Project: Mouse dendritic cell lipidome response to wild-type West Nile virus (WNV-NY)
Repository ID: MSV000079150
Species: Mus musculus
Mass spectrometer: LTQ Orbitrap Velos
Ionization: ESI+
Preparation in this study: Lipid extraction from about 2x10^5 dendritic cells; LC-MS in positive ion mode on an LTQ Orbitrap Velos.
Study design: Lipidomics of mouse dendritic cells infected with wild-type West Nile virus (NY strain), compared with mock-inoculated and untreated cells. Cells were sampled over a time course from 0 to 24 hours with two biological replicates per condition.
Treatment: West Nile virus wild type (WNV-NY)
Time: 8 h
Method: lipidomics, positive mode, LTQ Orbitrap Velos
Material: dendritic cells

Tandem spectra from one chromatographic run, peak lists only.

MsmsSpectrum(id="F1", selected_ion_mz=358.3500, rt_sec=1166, mz=np.array([342.055, 341.200, 340.348, 338.947, 328.197, 320.322, 313.145, 300.352, 299.345, 298.114, 288.076, 269.205, 203.892, 191.069]), h=np.array([159, 725, 611, 140, 180, 542, 999, 182, 116, 151, 165, 309, 133, 843]))

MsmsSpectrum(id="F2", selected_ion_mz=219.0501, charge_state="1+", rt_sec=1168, mz=np.array([202.100, 201.087, 200.126, 178.103, 177.047, 163.187, 161.094, 158.962, 149.152, 145.136, 141.978, 141.106, 135.117, 67.096]), h=np.array([26, 62, 27, 30, 97, 181, 28, 87, 135, 93, 57, 999, 67, 14]))

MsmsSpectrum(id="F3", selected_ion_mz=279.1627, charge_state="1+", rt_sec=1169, mz=np.array([270.017, 262.311, 261.229, 251.045, 237.288, 223.146, 219.263, 205.053, 181.127, 167.123, 161.187, 149.066, 131.057, 123.079]), h=np.array([55, 164, 739, 43, 108, 148, 84, 999, 42, 178, 44, 422, 41, 61]))

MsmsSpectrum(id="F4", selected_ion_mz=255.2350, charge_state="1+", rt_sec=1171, mz=np.array([238.177, 237.198, 227.191, 219.203, 213.122, 209.227, 199.152, 185.082, 177.190, 171.167, 149.147, 137.043, 125.047, 109.030]), h=np.array([66, 999, 44, 378, 80, 100, 151, 103, 72, 37, 44, 38, 41, 48]))

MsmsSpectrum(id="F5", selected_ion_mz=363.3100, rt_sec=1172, mz=np.array([345.275, 319.352, 307.138, 301.330, 265.152, 257.220, 247.092, 195.057, 177.105, 151.128, 149.040, 133.029, 99.127, 89.082]), h=np.array([56, 66, 41, 69, 39, 245, 89, 999, 216, 31, 34, 219, 39, 194]))

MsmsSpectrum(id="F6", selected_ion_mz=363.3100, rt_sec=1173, mz=np.array([345.034, 319.320, 307.129, 301.300, 275.192, 257.257, 247.127, 195.083, 177.042, 151.028, 149.019, 133.018, 99.120, 89.032]), h=np.array([59, 65, 43, 81, 31, 320, 114, 999, 227, 34, 52, 230, 57, 227]))

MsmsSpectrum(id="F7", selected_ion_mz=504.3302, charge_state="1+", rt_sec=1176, mz=np.array([502.234, 487.301, 449.177, 431.239, 375.176, 319.112, 236.939, 108.045]), h=np.array([11, 235, 10, 739, 999, 60, 11, 39]))

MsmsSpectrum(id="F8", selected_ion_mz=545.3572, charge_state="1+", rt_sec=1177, mz=np.array([536.133, 532.063, 528.282, 527.344, 522.867, 513.405, 510.490, 489.307, 482.944, 433.268, 424.414, 403.175, 283.048, 209.121]), h=np.array([84, 105, 886, 999, 249, 193, 95, 87, 89, 114, 154, 82, 98, 105]))

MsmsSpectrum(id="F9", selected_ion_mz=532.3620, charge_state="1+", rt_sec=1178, mz=np.array([532.361, 488.304, 487.302, 432.244, 431.239, 376.180, 375.176, 319.113]), h=np.array([82, 15, 432, 30, 999, 22, 966, 35]))

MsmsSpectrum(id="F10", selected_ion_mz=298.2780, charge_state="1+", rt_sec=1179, mz=np.array([281.250, 280.261, 263.252, 245.262, 225.159, 211.114, 199.210, 197.184, 185.240, 179.164, 139.173, 125.080, 111.087, 97.106]), h=np.array([999, 148, 403, 121, 23, 27, 21, 30, 27, 26, 21, 27, 32, 24]))

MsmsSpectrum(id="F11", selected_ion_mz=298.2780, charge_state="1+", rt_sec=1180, mz=np.array([281.820, 281.215, 280.267, 263.229, 245.208, 225.134, 211.130, 197.108, 185.141, 179.131, 171.184, 139.078, 125.091, 97.108]), h=np.array([37, 999, 154, 445, 120, 31, 35, 33, 28, 25, 29, 26, 28, 25]))

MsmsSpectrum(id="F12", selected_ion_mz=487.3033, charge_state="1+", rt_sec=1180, mz=np.array([487.301, 431.239, 376.180, 375.176, 319.113]), h=np.array([13, 200, 17, 999, 167]))

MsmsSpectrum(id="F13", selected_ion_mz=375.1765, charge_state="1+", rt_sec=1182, mz=np.array([375.177, 319.113, 263.050]), h=np.array([699, 999, 418]))

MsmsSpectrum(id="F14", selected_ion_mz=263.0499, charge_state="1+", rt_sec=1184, mz=np.array([227.232, 221.180, 219.233, 203.216, 193.197, 183.135, 165.203, 153.032, 149.114, 137.143, 135.128, 123.130, 113.031, 99.121]), h=np.array([285, 172, 190, 654, 329, 353, 999, 165, 187, 398, 610, 401, 168, 134]))

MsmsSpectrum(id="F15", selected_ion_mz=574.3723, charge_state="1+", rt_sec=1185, mz=np.array([487.304, 431.239, 375.176, 332.181, 326.390, 319.114, 229.905, 183.073, 172.101, 170.864, 134.856, 124.951]), h=np.array([23, 278, 999, 11, 12, 107, 12, 12, 12, 10, 12, 15]))

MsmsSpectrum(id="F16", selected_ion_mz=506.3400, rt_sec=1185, mz=np.array([489.309, 433.245, 432.240, 383.953, 377.182, 376.180, 375.159, 352.877, 319.097, 304.903, 302.100, 268.267, 263.038, 104.905]), h=np.array([677, 999, 312, 47, 676, 383, 85, 44, 64, 43, 45, 112, 61, 44]))

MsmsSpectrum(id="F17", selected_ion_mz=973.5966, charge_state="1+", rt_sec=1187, mz=np.array([488.200, 487.278, 431.231, 430.372, 376.097, 375.170, 319.084, 263.035]), h=np.array([15, 999, 576, 19, 17, 614, 109, 41]))

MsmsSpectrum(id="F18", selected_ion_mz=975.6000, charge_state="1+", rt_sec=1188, mz=np.array([489.313, 488.325, 487.301, 433.205, 432.230, 431.255, 377.229, 376.173, 375.159, 321.067, 320.134, 319.075, 264.066, 263.028]), h=np.array([643, 999, 739, 221, 486, 388, 225, 496, 526, 43, 109, 98, 31, 75]))

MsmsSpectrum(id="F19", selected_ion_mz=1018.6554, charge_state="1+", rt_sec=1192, mz=np.array([1018.653, 1003.376, 991.262, 960.347, 958.358, 775.218, 533.262, 532.359, 531.387, 443.367]), h=np.array([144, 12, 48, 22, 17, 36, 33, 999, 799, 27]))

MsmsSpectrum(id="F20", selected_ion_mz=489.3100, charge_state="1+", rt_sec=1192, mz=np.array([458.009, 450.429, 433.244, 432.234, 431.228, 408.724, 387.170, 377.182, 376.180, 375.176, 321.119, 320.116, 319.109, 249.146]), h=np.array([39, 38, 128, 36, 43, 47, 40, 999, 624, 72, 195, 179, 92, 37]))

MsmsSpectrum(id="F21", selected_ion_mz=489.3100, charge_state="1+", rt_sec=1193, mz=np.array([433.869, 433.255, 432.322, 431.449, 377.208, 376.206, 375.208]), h=np.array([31, 999, 326, 42, 124, 79, 14]))

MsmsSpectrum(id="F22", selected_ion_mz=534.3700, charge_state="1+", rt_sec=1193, mz=np.array([489.312, 433.245, 432.241, 431.228, 429.215, 377.181, 376.179, 375.171, 342.814, 321.117, 320.116, 264.329, 246.758, 143.105]), h=np.array([63, 431, 233, 46, 41, 999, 897, 274, 31, 91, 119, 31, 32, 34]))

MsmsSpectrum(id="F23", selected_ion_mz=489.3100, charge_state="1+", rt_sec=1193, mz=np.array([433.259, 432.306, 431.196, 377.196, 376.221]), h=np.array([999, 319, 24, 117, 73]))

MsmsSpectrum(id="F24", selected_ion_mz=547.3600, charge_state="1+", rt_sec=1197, mz=np.array([527.189, 517.531, 484.105, 457.476, 448.933, 376.179, 375.173, 264.736, 207.806, 200.858, 177.802, 105.075]), h=np.array([230, 236, 212, 207, 211, 827, 999, 226, 217, 216, 192, 223]))

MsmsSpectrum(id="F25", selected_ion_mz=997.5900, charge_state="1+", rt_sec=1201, mz=np.array([987.299, 980.214, 941.485, 817.956, 511.408, 510.307, 509.277, 454.379]), h=np.array([12, 16, 16, 11, 594, 999, 412, 12]))

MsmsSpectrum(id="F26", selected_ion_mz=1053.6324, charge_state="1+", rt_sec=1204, mz=np.array([1036.679, 1018.463, 998.448, 997.640, 995.821, 967.913, 941.308, 677.367, 585.468, 564.211, 531.387, 525.606, 524.188, 314.072]), h=np.array([803, 263, 799, 749, 999, 146, 610, 104, 344, 162, 152, 157, 120, 307]))

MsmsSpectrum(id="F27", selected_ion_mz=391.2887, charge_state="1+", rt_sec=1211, mz=np.array([374.095, 373.374, 371.303, 334.961, 331.389, 305.251, 279.731, 279.091, 261.147, 253.315, 167.012, 148.953, 113.060, 71.089]), h=np.array([120, 137, 47, 80, 33, 54, 43, 999, 250, 31, 305, 931, 347, 161]))

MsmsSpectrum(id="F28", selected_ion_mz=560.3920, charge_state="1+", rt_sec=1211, mz=np.array([487.301, 463.560, 431.239, 404.173, 400.828, 375.176, 319.111, 294.760, 289.059, 288.761, 267.055, 239.265, 238.253, 168.915]), h=np.array([255, 24, 793, 30, 30, 999, 37, 27, 24, 24, 25, 29, 31, 26]))

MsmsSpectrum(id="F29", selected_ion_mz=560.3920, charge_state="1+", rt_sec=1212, mz=np.array([543.445, 542.419, 538.849, 525.019, 515.483, 488.226, 487.287, 431.285]), h=np.array([128, 30, 26, 18, 11, 29, 999, 164]))

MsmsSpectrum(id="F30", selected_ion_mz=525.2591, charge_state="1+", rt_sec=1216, mz=np.array([516.875, 515.841, 509.498, 508.304, 507.386, 506.546, 490.339, 489.268, 480.446, 470.246, 469.225, 443.439, 227.133, 181.203]), h=np.array([787, 730, 303, 689, 999, 498, 278, 301, 431, 528, 845, 316, 237, 463]))

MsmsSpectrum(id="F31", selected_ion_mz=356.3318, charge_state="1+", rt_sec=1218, mz=np.array([340.042, 328.061, 326.042, 320.259, 287.010, 286.013, 285.012, 250.212, 139.832, 108.046]), h=np.array([90, 38, 44, 248, 225, 999, 512, 45, 40, 100]))

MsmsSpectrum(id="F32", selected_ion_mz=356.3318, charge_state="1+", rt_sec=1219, mz=np.array([348.220, 340.004, 339.189, 338.302, 325.989, 320.355, 313.935, 311.202, 310.235, 298.160, 269.165, 267.976, 267.061, 266.116]), h=np.array([147, 224, 682, 481, 420, 993, 180, 163, 87, 141, 393, 999, 192, 146]))

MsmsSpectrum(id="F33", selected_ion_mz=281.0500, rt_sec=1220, mz=np.array([264.248, 263.218, 246.236, 245.244, 225.246, 179.232, 166.194, 163.200, 156.178, 151.174, 142.145, 128.084, 114.126, 109.135]), h=np.array([903, 999, 416, 361, 29, 35, 27, 28, 28, 31, 27, 27, 29, 26]))

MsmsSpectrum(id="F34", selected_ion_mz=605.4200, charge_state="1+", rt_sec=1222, mz=np.array([588.516, 587.744, 586.803, 578.238, 561.447, 549.326, 547.383, 546.373, 493.333, 442.385, 335.189, 297.152, 279.129, 271.201]), h=np.array([65, 50, 59, 27, 38, 61, 999, 102, 45, 53, 145, 32, 57, 35]))

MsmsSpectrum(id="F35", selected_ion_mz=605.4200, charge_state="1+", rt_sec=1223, mz=np.array([588.427, 587.535, 570.318, 565.160, 559.879, 549.337, 547.398, 546.384, 493.151, 442.458, 335.204, 279.151, 271.225, 215.238]), h=np.array([107, 52, 36, 27, 29, 121, 999, 155, 66, 34, 146, 62, 91, 25]))

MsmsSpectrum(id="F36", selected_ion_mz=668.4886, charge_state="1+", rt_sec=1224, mz=np.array([651.143, 650.451, 641.917, 640.218, 635.389, 625.180, 623.993, 623.357, 622.529, 610.228, 606.283, 605.469, 531.438, 483.330]), h=np.array([149, 153, 188, 101, 105, 125, 108, 999, 207, 90, 111, 206, 116, 90]))

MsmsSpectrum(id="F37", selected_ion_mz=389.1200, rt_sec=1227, mz=np.array([372.112, 371.299, 370.415, 345.969, 344.343, 335.839, 333.149, 332.312, 330.052, 329.136, 326.145, 308.292, 305.293, 238.294]), h=np.array([466, 999, 215, 173, 193, 132, 120, 112, 79, 175, 115, 90, 118, 81]))

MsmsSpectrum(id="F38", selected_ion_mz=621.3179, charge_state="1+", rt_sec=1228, mz=np.array([604.417, 603.427, 566.135, 565.239, 509.159, 453.363, 433.125, 335.120, 279.139, 271.267, 241.130, 223.062, 215.075, 159.034]), h=np.array([28, 31, 17, 999, 398, 32, 133, 123, 61, 127, 57, 14, 27, 16]))

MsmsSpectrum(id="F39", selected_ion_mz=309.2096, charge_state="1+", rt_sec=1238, mz=np.array([292.138, 291.219, 281.171, 277.107, 273.237, 263.235, 253.114, 252.129, 251.249, 249.143, 239.089, 235.149, 221.055, 175.156]), h=np.array([21, 234, 376, 999, 30, 35, 661, 20, 18, 30, 53, 24, 77, 27]))

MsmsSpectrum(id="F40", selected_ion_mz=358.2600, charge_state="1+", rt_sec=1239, mz=np.array([342.065, 341.189, 340.214, 330.182, 328.057, 326.287, 323.284, 317.106, 313.116, 309.237, 288.071, 260.777, 246.231, 191.182]), h=np.array([96, 425, 612, 43, 120, 69, 139, 82, 999, 295, 49, 65, 77, 329]))

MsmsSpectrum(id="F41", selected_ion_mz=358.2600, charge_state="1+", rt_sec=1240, mz=np.array([341.187, 340.275, 328.226, 326.234, 323.212, 316.181, 314.282, 313.295, 309.332, 301.047, 260.175, 232.200, 191.123, 189.925]), h=np.array([782, 457, 55, 87, 58, 73, 51, 999, 242, 145, 57, 70, 759, 56]))

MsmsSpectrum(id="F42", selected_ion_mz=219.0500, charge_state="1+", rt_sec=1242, mz=np.array([202.139, 201.236, 178.064, 176.227, 175.228, 173.133, 163.177, 159.165, 150.107, 146.116, 141.032, 122.988, 121.114, 89.111]), h=np.array([32, 386, 57, 29, 37, 64, 450, 44, 38, 33, 999, 37, 32, 33]))

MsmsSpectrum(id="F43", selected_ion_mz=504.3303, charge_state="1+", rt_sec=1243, mz=np.array([496.138, 487.302, 482.024, 431.239, 429.209, 401.336, 375.176, 363.866, 319.114, 246.902, 207.123, 179.181, 166.121, 108.045]), h=np.array([14, 286, 15, 808, 20, 14, 999, 14, 91, 15, 16, 16, 16, 26]))

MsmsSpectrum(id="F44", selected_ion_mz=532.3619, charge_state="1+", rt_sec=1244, mz=np.array([532.361, 487.303, 431.239, 375.176, 319.113]), h=np.array([78, 410, 999, 939, 29]))

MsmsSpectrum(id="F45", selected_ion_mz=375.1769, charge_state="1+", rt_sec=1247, mz=np.array([375.176, 319.113, 263.050]), h=np.array([684, 999, 408]))

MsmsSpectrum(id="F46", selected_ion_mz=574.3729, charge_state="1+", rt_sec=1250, mz=np.array([557.991, 557.318, 556.318, 554.326, 539.288, 530.192, 529.419, 516.292, 515.113, 487.288, 486.411, 475.314, 431.301, 413.446]), h=np.array([49, 435, 497, 83, 84, 70, 132, 80, 66, 999, 98, 60, 199, 54]))

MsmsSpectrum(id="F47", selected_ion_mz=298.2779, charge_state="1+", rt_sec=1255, mz=np.array([281.227, 280.236, 263.248, 245.290]), h=np.array([141, 999, 189, 45]))

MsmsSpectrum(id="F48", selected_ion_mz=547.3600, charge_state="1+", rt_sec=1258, mz=np.array([531.828, 530.446, 529.714, 528.939, 515.369, 503.125, 502.176, 488.448, 487.382, 404.339, 311.308, 293.337, 273.866, 237.167]), h=np.array([14, 999, 252, 38, 23, 18, 18, 49, 70, 16, 40, 15, 18, 17]))

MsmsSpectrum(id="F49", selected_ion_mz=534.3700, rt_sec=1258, mz=np.array([534.367, 489.308, 488.303, 433.245, 432.242, 431.231, 377.182, 376.178, 289.344, 233.246, 192.061, 191.807, 184.234, 155.079]), h=np.array([316, 771, 131, 999, 337, 59, 408, 357, 58, 52, 47, 60, 47, 56]))

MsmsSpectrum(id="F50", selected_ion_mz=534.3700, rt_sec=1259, mz=np.array([517.284, 516.461, 490.258, 489.321, 488.341, 487.467, 433.265, 432.338, 431.310, 377.285, 376.199]), h=np.array([17, 14, 24, 999, 440, 39, 183, 167, 35, 13, 12]))

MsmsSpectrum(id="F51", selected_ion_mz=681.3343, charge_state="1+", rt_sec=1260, mz=np.array([672.767, 664.446, 663.485, 659.188, 645.175, 638.134, 637.027, 621.251, 606.270, 540.417, 539.531, 523.218, 453.344, 194.969]), h=np.array([342, 345, 444, 103, 82, 77, 140, 176, 125, 96, 134, 112, 68, 999]))

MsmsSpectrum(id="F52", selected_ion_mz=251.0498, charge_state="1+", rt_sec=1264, mz=np.array([233.229, 223.270, 215.218, 209.142, 205.196, 193.227, 191.123, 174.990, 163.204, 155.158, 151.190, 135.110, 117.136, 59.019]), h=np.array([999, 139, 142, 92, 91, 130, 89, 673, 121, 94, 71, 131, 397, 145]))

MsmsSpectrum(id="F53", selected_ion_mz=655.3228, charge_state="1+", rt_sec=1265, mz=np.array([655.322, 599.260, 543.197, 487.133, 369.187, 313.123, 283.113, 231.080, 227.049, 181.028, 175.017]), h=np.array([369, 999, 778, 77, 380, 198, 80, 25, 24, 73, 22]))

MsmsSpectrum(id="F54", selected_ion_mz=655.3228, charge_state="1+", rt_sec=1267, mz=np.array([638.473, 637.275, 600.288, 599.318, 544.378, 543.251, 369.290]), h=np.array([19, 18, 122, 999, 11, 110, 22]))

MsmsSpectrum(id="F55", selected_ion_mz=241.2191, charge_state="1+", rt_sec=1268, mz=np.array([223.199, 213.194, 209.204, 205.249, 199.098, 195.109, 191.141, 173.217, 171.217, 163.183, 157.064, 149.175, 143.103, 95.098]), h=np.array([999, 51, 291, 414, 45, 157, 41, 36, 42, 50, 60, 49, 35, 31]))

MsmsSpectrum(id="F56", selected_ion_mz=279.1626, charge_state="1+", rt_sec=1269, mz=np.array([262.280, 261.239, 251.197, 243.199, 237.194, 223.269, 221.220, 219.197, 209.196, 205.045, 167.073, 157.093, 149.072, 123.132]), h=np.array([155, 667, 54, 188, 86, 57, 69, 46, 62, 999, 222, 39, 417, 65]))

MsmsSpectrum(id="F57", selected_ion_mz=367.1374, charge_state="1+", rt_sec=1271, mz=np.array([358.272, 350.205, 349.292, 337.375, 331.256, 309.103, 307.181, 293.260, 251.247, 233.216, 198.085, 197.147, 179.221, 175.122]), h=np.array([77, 83, 999, 87, 78, 602, 141, 115, 103, 107, 69, 477, 93, 90]))

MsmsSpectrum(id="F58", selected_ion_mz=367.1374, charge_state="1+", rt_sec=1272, mz=np.array([350.313, 349.324, 339.392, 323.318, 321.392, 309.077, 307.352, 293.261, 279.225, 251.203, 233.275, 197.078, 175.198, 117.140]), h=np.array([211, 999, 84, 109, 102, 522, 106, 79, 112, 125, 131, 445, 109, 72]))

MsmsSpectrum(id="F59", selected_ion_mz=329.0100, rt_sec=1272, mz=np.array([311.238, 269.193, 268.266, 253.000, 251.001, 195.038, 187.114, 176.991, 174.994, 98.985]), h=np.array([12, 17, 292, 25, 12, 43, 52, 93, 187, 999]))

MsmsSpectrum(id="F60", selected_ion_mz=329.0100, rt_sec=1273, mz=np.array([311.325, 283.136, 269.292, 268.277, 255.269, 254.098, 252.984, 250.984, 237.242, 187.183, 177.090, 175.001, 171.187, 99.136]), h=np.array([140, 16, 44, 251, 14, 14, 999, 463, 24, 54, 33, 84, 16, 14]))

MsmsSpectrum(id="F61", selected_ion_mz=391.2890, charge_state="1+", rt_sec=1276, mz=np.array([382.201, 373.253, 361.184, 359.162, 355.408, 346.168, 335.135, 309.135, 279.093, 277.173, 261.099, 166.986, 148.921, 113.104]), h=np.array([22, 311, 19, 17, 40, 36, 47, 20, 999, 22, 149, 194, 937, 322]))

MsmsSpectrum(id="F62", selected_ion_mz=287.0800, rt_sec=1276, mz=np.array([287.084, 269.193, 245.269, 244.266, 224.968, 222.971, 177.070, 162.975, 160.978, 125.001, 111.022, 104.072, 98.985, 97.006]), h=np.array([853, 15, 18, 65, 64, 31, 999, 20, 42, 39, 19, 12, 25, 34]))

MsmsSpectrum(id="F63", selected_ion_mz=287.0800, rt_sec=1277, mz=np.array([278.088, 269.212, 268.321, 259.272, 245.161, 244.289, 231.213, 228.162, 227.223, 225.068, 223.068, 199.194, 177.009, 175.136]), h=np.array([50, 530, 51, 67, 262, 185, 105, 52, 68, 58, 48, 64, 999, 45]))

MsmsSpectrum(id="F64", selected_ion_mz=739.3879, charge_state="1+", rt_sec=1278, mz=np.array([722.417, 721.428, 712.793, 709.812, 703.560, 694.721, 679.609, 665.110, 658.367, 651.173, 635.461, 466.437, 451.318, 392.015]), h=np.array([315, 999, 360, 300, 249, 304, 302, 286, 273, 288, 349, 310, 259, 239]))

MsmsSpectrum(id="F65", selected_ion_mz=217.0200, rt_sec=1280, mz=np.array([200.149, 199.171, 189.092, 175.782, 173.152, 171.195, 161.137, 159.036, 154.983, 147.088, 137.113, 133.062, 128.954, 91.124]), h=np.array([77, 999, 266, 176, 456, 80, 248, 76, 649, 130, 79, 133, 95, 117]))

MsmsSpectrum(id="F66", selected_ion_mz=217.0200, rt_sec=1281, mz=np.array([199.184, 176.081, 175.110, 173.160, 167.195, 161.189, 158.107, 157.102, 155.145, 147.108, 119.102, 111.029, 105.030, 95.091]), h=np.array([999, 256, 93, 285, 65, 132, 386, 91, 368, 58, 57, 106, 114, 135]))

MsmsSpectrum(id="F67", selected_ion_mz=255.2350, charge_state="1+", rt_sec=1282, mz=np.array([237.137, 227.213, 223.114, 219.133, 213.092, 209.099, 205.170, 199.139, 195.123, 185.130, 177.044, 173.143, 171.142, 143.067]), h=np.array([999, 131, 529, 384, 83, 80, 229, 242, 116, 115, 141, 77, 92, 98]))

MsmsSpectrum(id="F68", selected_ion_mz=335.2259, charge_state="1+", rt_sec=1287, mz=np.array([317.250, 315.043, 307.242, 299.372, 293.169, 291.250, 289.247, 273.275, 271.168, 237.163, 205.251, 195.115, 149.092, 147.110]), h=np.array([999, 69, 86, 124, 129, 91, 66, 89, 70, 66, 127, 342, 157, 69]))

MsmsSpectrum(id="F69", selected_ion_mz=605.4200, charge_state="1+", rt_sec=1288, mz=np.array([596.637, 588.449, 587.378, 549.414, 548.461, 547.470, 546.433, 545.232, 493.290, 437.288, 335.263, 279.193, 271.261, 241.106]), h=np.array([55, 200, 286, 225, 67, 999, 116, 60, 146, 58, 344, 130, 235, 65]))

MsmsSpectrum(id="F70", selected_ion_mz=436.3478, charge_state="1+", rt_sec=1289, mz=np.array([285.014, 282.243, 267.093, 229.753, 175.189, 109.080, 98.985, 92.884]), h=np.array([51, 53, 60, 54, 59, 56, 999, 52]))

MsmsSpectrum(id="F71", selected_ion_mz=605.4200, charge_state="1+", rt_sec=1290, mz=np.array([588.373, 587.278, 569.836, 561.825, 549.427, 547.384, 546.516, 545.543, 493.296, 335.294, 297.109, 279.188, 271.262, 215.177]), h=np.array([167, 216, 43, 91, 228, 999, 94, 79, 123, 311, 56, 130, 148, 54]))

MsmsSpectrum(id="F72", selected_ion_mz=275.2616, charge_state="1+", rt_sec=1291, mz=np.array([257.203, 239.180, 233.222, 231.284, 219.243, 216.220, 206.121, 205.178, 179.149, 177.184, 175.216, 110.981, 109.059, 107.129]), h=np.array([999, 42, 70, 40, 132, 36, 42, 89, 52, 48, 41, 38, 34, 632]))

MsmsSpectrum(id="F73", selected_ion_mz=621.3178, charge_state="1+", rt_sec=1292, mz=np.array([621.316, 565.253, 509.190, 453.126, 433.158, 335.180, 279.117, 271.208, 243.177, 223.054, 215.145, 213.165, 193.044, 159.082]), h=np.array([999, 43, 316, 107, 239, 148, 178, 206, 36, 104, 101, 40, 30, 31]))

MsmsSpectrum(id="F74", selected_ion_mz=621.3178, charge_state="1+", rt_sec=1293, mz=np.array([603.293, 565.931, 565.244, 510.178, 509.270, 453.140, 434.218, 433.135, 377.218, 335.148, 279.058, 271.190, 241.149, 215.077]), h=np.array([28, 34, 999, 21, 415, 38, 21, 127, 22, 186, 59, 156, 85, 38]))

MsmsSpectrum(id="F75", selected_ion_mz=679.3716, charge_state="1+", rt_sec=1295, mz=np.array([663.378, 662.446, 661.184, 652.834, 627.919, 619.659, 618.566, 594.130, 512.535, 360.308, 310.181, 292.205, 291.154, 207.048]), h=np.array([30, 999, 160, 33, 30, 41, 63, 41, 39, 41, 38, 30, 59, 28]))

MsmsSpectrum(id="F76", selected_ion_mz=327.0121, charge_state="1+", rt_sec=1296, mz=np.array([309.225, 251.047, 251.002, 233.040, 174.994, 133.087, 98.985]), h=np.array([14, 13, 18, 21, 218, 16, 999]))

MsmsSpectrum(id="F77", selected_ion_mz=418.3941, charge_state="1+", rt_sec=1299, mz=np.array([418.393, 406.254, 333.756, 322.052, 301.323, 287.281, 268.268, 209.268, 194.844, 179.051, 102.973]), h=np.array([999, 7, 8, 9, 9, 7, 10, 9, 9, 8, 8]))

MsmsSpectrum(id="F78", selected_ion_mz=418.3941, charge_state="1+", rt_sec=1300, mz=np.array([418.395, 403.007, 401.264, 400.122, 377.101, 376.262, 374.196, 373.347, 358.314, 355.205, 349.289, 343.306, 313.176, 271.193]), h=np.array([999, 37, 170, 178, 36, 64, 53, 45, 46, 36, 36, 35, 37, 32]))

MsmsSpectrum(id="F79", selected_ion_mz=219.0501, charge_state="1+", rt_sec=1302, mz=np.array([201.135, 178.019, 163.092, 161.197, 159.085, 149.113, 145.081, 140.980, 135.120, 123.104, 121.111, 109.123, 104.938, 93.054]), h=np.array([611, 177, 215, 41, 250, 160, 89, 999, 57, 98, 44, 242, 44, 92]))

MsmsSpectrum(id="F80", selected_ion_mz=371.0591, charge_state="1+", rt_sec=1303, mz=np.array([371.058, 355.074, 353.048, 329.011, 328.083, 311.000, 285.012, 268.952, 195.038, 192.900, 184.857, 159.016, 118.985, 116.969]), h=np.array([17, 33, 21, 53, 20, 69, 50, 85, 999, 22, 16, 27, 26, 190]))

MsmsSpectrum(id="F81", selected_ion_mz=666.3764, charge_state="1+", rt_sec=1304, mz=np.array([621.316, 607.131, 565.252, 509.190, 453.125, 433.157, 364.329, 335.180, 279.119, 271.208, 223.053, 220.183, 216.244, 215.147]), h=np.array([999, 23, 161, 422, 38, 45, 23, 110, 84, 83, 33, 23, 25, 32]))

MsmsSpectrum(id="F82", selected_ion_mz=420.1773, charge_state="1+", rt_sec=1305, mz=np.array([325.044, 249.110, 134.170]), h=np.array([999, 298, 262]))

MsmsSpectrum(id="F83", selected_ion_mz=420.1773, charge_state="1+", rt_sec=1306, mz=np.array([407.500, 403.143, 402.344, 401.460, 399.319, 385.174, 378.219, 364.126, 357.260, 342.959, 325.405, 313.104, 302.292, 288.099]), h=np.array([34, 999, 547, 93, 81, 34, 45, 33, 43, 247, 50, 158, 36, 40]))

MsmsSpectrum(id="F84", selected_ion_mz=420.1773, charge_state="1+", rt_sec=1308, mz=np.array([403.179, 402.316, 397.819, 388.216, 387.281, 375.295, 360.279, 357.268, 343.134, 312.986, 294.316, 288.142, 276.222, 127.090]), h=np.array([999, 475, 61, 65, 59, 79, 70, 140, 371, 317, 52, 115, 186, 82]))

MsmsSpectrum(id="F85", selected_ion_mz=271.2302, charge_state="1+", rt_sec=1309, mz=np.array([254.261, 253.285, 239.184, 235.154, 221.232, 215.179, 211.088, 209.174, 197.071, 177.152, 173.211, 165.017, 133.022, 121.097]), h=np.array([100, 659, 999, 56, 166, 157, 63, 169, 84, 95, 76, 326, 83, 61]))

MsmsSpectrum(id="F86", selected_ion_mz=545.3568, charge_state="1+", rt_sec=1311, mz=np.array([535.991, 529.693, 529.047, 528.300, 527.339, 500.395, 487.246, 473.232, 469.198, 429.202, 420.491, 297.086, 287.061, 232.958]), h=np.array([185, 102, 166, 999, 879, 200, 168, 143, 163, 106, 83, 165, 83, 103]))

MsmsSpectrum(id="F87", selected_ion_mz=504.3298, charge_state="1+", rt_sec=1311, mz=np.array([487.300, 431.238, 392.394, 375.176, 348.887, 343.402, 319.114, 208.844, 189.974, 160.133, 129.027, 121.030, 113.015, 108.046]), h=np.array([233, 667, 33, 999, 26, 30, 69, 27, 26, 29, 25, 31, 31, 346]))

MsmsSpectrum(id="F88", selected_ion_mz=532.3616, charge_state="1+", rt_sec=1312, mz=np.array([532.361, 487.302, 431.239, 375.176, 319.113]), h=np.array([80, 452, 999, 999, 35]))

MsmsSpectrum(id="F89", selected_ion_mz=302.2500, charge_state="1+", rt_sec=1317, mz=np.array([293.844, 288.322, 285.184, 284.279, 283.136, 270.248, 245.226, 242.210, 228.125, 227.165, 214.013, 179.213, 172.162, 114.126]), h=np.array([162, 129, 847, 999, 123, 431, 126, 133, 237, 129, 160, 149, 100, 96]))

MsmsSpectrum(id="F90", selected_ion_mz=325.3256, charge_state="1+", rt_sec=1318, mz=np.array([313.007, 308.271, 307.267, 307.208, 298.011, 297.012, 217.197, 207.215, 137.135, 135.081, 123.119, 116.877, 97.102, 95.087]), h=np.array([638, 305, 641, 395, 445, 999, 299, 385, 298, 290, 531, 281, 292, 470]))

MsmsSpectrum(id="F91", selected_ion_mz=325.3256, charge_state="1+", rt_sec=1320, mz=np.array([308.289, 307.228, 297.294, 293.213, 289.282, 269.255, 265.228, 262.762, 255.298, 253.302, 235.257, 217.256, 195.119, 185.109]), h=np.array([159, 999, 92, 92, 133, 60, 157, 81, 60, 503, 88, 85, 54, 78]))
